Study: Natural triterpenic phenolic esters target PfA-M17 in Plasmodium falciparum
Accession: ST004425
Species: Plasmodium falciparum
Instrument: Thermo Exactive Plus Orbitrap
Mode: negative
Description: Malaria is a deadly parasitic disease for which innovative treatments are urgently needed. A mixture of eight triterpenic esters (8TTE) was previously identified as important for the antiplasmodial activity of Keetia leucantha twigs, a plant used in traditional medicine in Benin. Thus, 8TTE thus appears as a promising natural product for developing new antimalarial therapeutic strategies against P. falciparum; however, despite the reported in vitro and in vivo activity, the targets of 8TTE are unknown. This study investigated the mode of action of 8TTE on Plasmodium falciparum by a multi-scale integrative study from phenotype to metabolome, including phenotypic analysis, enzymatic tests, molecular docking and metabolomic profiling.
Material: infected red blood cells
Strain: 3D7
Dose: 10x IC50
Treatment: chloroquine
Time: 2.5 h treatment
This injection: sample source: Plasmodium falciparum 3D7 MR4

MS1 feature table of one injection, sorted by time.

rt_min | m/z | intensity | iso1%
19.54 | 295.239 | 5.3e5 | -
19.55 | 318.228 | 2.5e6 | 17
19.55 | 661.552 | 2.2e6 | 42
19.55 | 343.296 | 2.1e6 | 20
19.55 | 620.427 | 1.9e6 | 31
19.55 | 409.307 | 1.9e6 | 26
19.55 | 349.249 | 1.7e6 | 21
19.55 | 316.228 | 1.3e6 | -
19.55 | 422.291 | 1.3e6 | 30
19.55 | 644.464 | 1.1e6 | 43
19.55 | 648.459 | 7.7e5 | -
19.55 | 265.181 | 6.9e5 | -
19.55 | 594.411 | 6.2e5 | -
19.55 | 258.207 | 5.7e5 | -
19.56 | 566.416 | 2.2e6 | 37
19.56 | 625.515 | 9.2e5 | -
19.56 | 561.390 | 7.9e5 | -
19.56 | 427.353 | 6.0e5 | -
19.56 | 364.213 | 5.6e5 | -
19.56 | 615.437 | 5.6e5 | -
19.57 | 385.307 | 4.6e6 | 24
19.57 | 633.448 | 3.8e6 | 33
19.57 | 370.215 | 2.8e6 | 26
19.57 | 360.220 | 2.2e6 | -
19.57 | 597.411 | 1.5e6 | 30
19.57 | 410.254 | 1.3e6 | 23
19.57 | 565.422 | 1.1e6 | -
19.57 | 403.230 | 7.1e5 | -
19.57 | 747.563 | 5.3e5 | -
19.57 | 350.233 | 4.8e6 | 22
19.57 | 279.160 | 4.0e6 | 19
19.57 | 555.401 | 1.7e6 | 32
19.57 | 404.226 | 1.6e6 | -
19.57 | 598.443 | 1.5e6 | 35
19.57 | 285.126 | 1.4e6 | -
19.57 | 334.179 | 1.1e6 | -
19.57 | 591.437 | 1.0e6 | -
19.57 | 400.233 | 8.9e5 | -
19.57 | 649.443 | 8.4e5 | -
19.57 | 610.443 | 8.2e5 | -
19.57 | 592.432 | 6.4e5 | -
19.57 | 527.370 | 6.0e5 | -
19.57 | 362.216 | 5.3e5 | -
19.58 | 567.401 | 4.4e6 | 27
19.58 | 619.432 | 2.5e6 | 32
19.58 | 525.390 | 2.4e6 | 29
19.58 | 579.401 | 1.9e6 | 32
19.58 | 569.417 | 1.6e6 | 33
19.58 | 386.210 | 1.3e6 | -
19.58 | 580.432 | 1.2e6 | 30
19.58 | 251.176 | 1.1e6 | -
19.58 | 636.458 | 1.1e6 | 38
19.58 | 535.411 | 1.0e6 | -
19.58 | 604.469 | 9.8e5 | 37
19.58 | 294.171 | 9.4e5 | -
19.58 | 622.442 | 8.0e5 | -
19.58 | 357.228 | 8.0e5 | -
19.58 | 624.458 | 7.8e5 | -
19.58 | 527.406 | 6.6e5 | -
19.58 | 618.447 | 6.3e5 | -
19.58 | 318.209 | 6.3e5 | -
19.58 | 608.463 | 5.8e5 | -
19.58 | 621.448 | 5.7e5 | -
19.58 | 565.385 | 5.4e5 | -
19.59 | 568.432 | 4.0e6 | 34
19.59 | 346.223 | 3.4e6 | 19
19.59 | 358.259 | 3.2e6 | 15
19.59 | 374.216 | 2.1e6 | -
19.59 | 495.344 | 1.1e6 | -
19.59 | 497.359 | 9.6e5 | -
19.59 | 322.238 | 9.5e5 | -
19.59 | 316.249 | 9.0e5 | -
19.59 | 620.463 | 8.2e5 | -
19.59 | 373.219 | 7.4e5 | -
19.59 | 606.448 | 6.1e5 | -
19.59 | 553.422 | 6.0e5 | -
19.59 | 552.438 | 5.7e5 | -
19.60 | 335.210 | 3.5e6 | 13
19.60 | 304.168 | 1.6e6 | -
19.60 | 330.209 | 1.2e6 | -
19.60 | 361.226 | 6.7e5 | -
19.61 | 539.406 | 2.6e6 | 31
19.61 | 306.184 | 1.2e6 | -
19.61 | 622.479 | 7.2e5 | -
19.62 | 549.390 | 5.0e6 | 33
19.62 | 638.474 | 1.7e6 | 38
19.62 | 332.223 | 1.5e6 | 24
19.62 | 389.244 | 1.4e6 | -
19.62 | 594.448 | 1.4e6 | 30
19.62 | 347.233 | 1.1e6 | -
19.62 | 683.568 | 1.1e6 | 41
19.62 | 603.485 | 6.6e5 | -
19.63 | 593.417 | 2.8e6 | 32
19.63 | 581.416 | 2.0e6 | 38
19.63 | 403.260 | 1.3e6 | 39
19.63 | 474.391 | 1.2e6 | 31
19.63 | 484.411 | 1.0e6 | 31
19.63 | 341.197 | 8.8e5 | -
19.63 | 392.244 | 8.5e5 | -
19.63 | 510.390 | 7.0e5 | -
19.63 | 522.390 | 6.9e5 | -
19.64 | 372.275 | 4.3e6 | 22
19.64 | 429.296 | 3.3e6 | 27
19.64 | 316.168 | 2.3e6 | 19
19.64 | 293.187 | 1.9e6 | 25
19.64 | 384.239 | 1.7e6 | 17
19.64 | 464.301 | 1.6e6 | 22
19.64 | 450.346 | 9.9e5 | -
19.64 | 577.422 | 9.7e5 | -
19.64 | 331.224 | 6.2e5 | -
19.64 | 589.422 | 6.0e5 | -
19.64 | 507.343 | 5.8e5 | -
19.65 | 394.307 | 5.0e6 | 25
19.65 | 382.259 | 4.0e6 | 21
19.65 | 329.244 | 4.0e6 | 19
19.65 | 509.359 | 1.7e6 | 26
19.65 | 521.359 | 1.6e6 | 31
19.65 | 424.306 | 9.7e5 | -
19.65 | 343.225 | 9.1e5 | -
19.65 | 575.406 | 7.2e5 | -
19.65 | 326.294 | 6.5e5 | -
19.65 | 357.191 | 6.1e5 | -
19.65 | 334.286 | 5.8e5 | -
19.65 | 276.197 | 5.6e5 | -
19.66 | 370.259 | 4.7e6 | 22
19.66 | 386.254 | 1.3e6 | 21
19.66 | 704.557 | 8.4e5 | 65
19.66 | 692.557 | 8.2e5 | 39
19.67 | 607.505 | 3.8e6 | 38
19.67 | 473.217 | 1.0e6 | -
19.67 | 477.333 | 8.4e5 | -
19.67 | 276.160 | 8.1e5 | -
19.67 | 350.281 | 6.2e5 | -
19.68 | 611.536 | 9.8e5 | 35
19.68 | 636.531 | 8.8e5 | 46
19.68 | 510.227 | 8.7e5 | -
19.68 | 408.309 | 8.6e5 | -
19.69 | 595.505 | 3.7e6 | 36
19.69 | 278.176 | 3.6e6 | 17
19.69 | 597.521 | 2.0e6 | 39
19.69 | 439.353 | 1.6e6 | 27
19.69 | 593.526 | 1.5e6 | 45
19.69 | 283.191 | 1.0e6 | -
19.69 | 625.515 | 9.4e5 | 37
19.69 | 342.239 | 9.2e5 | -
19.69 | 664.562 | 8.8e5 | -
19.69 | 661.552 | 7.6e5 | 43
19.69 | 662.583 | 6.9e5 | -
19.69 | 661.599 | 6.8e5 | -
19.69 | 680.594 | 6.7e5 | -
19.69 | 741.683 | 5.3e5 | -
19.70 | 252.160 | 4.6e6 | 16
19.70 | 432.330 | 2.7e6 | 20
19.70 | 626.547 | 2.3e6 | 43
19.70 | 401.301 | 2.0e6 | 24
19.70 | 402.339 | 1.3e6 | 21
19.70 | 431.334 | 1.3e6 | -
19.70 | 290.176 | 1.3e6 | -
19.70 | 373.226 | 1.2e6 | -
19.70 | 306.207 | 1.1e6 | -
19.70 | 357.312 | 1.0e6 | -
19.70 | 555.473 | 9.6e5 | 36
19.70 | 389.317 | 9.4e5 | -
19.70 | 485.432 | 7.0e5 | -
19.70 | 696.589 | 6.9e5 | -
19.70 | 668.594 | 6.4e5 | -
19.70 | 553.458 | 6.3e5 | -
19.70 | 585.521 | 5.9e5 | -
19.70 | 624.530 | 5.4e5 | -
19.70 | 576.510 | 5.3e5 | -
19.71 | 438.358 | 2.7e6 | 30
19.71 | 362.282 | 1.8e6 | 18
19.71 | 386.327 | 1.2e6 | -
19.71 | 341.281 | 6.3e5 | -
19.71 | 337.213 | 5.7e5 | -
19.71 | 403.273 | 1.4e6 | -
19.71 | 627.531 | 1.4e6 | 38
19.71 | 640.563 | 9.2e5 | 35
19.71 | 951.254 | 8.2e5 | 61
19.71 | 577.494 | 5.9e5 | -
19.71 | 343.224 | 5.8e5 | -
19.71 | 345.231 | 5.8e5 | -
19.72 | 349.226 | 2.8e6 | -
19.72 | 339.228 | 2.3e6 | 20
19.72 | 328.249 | 1.5e6 | 20
19.72 | 311.206 | 9.7e5 | -
19.72 | 321.195 | 7.6e5 | -
19.72 | 351.223 | 7.5e5 | -
19.72 | 329.208 | 6.1e5 | -
19.73 | 313.249 | 1.4e6 | -
19.73 | 475.124 | 9.4e5 | -
19.73 | 286.166 | 6.1e5 | -
19.73 | 265.181 | 5.6e5 | -
19.74 | 311.234 | 3.7e6 | 18
19.74 | 314.234 | 2.5e6 | 18
19.74 | 285.218 | 1.5e6 | 17
19.74 | 375.250 | 9.6e5 | -
19.74 | 438.286 | 6.2e5 | -
19.74 | 290.189 | 6.1e5 | -
19.75 | 608.537 | 2.2e6 | 38
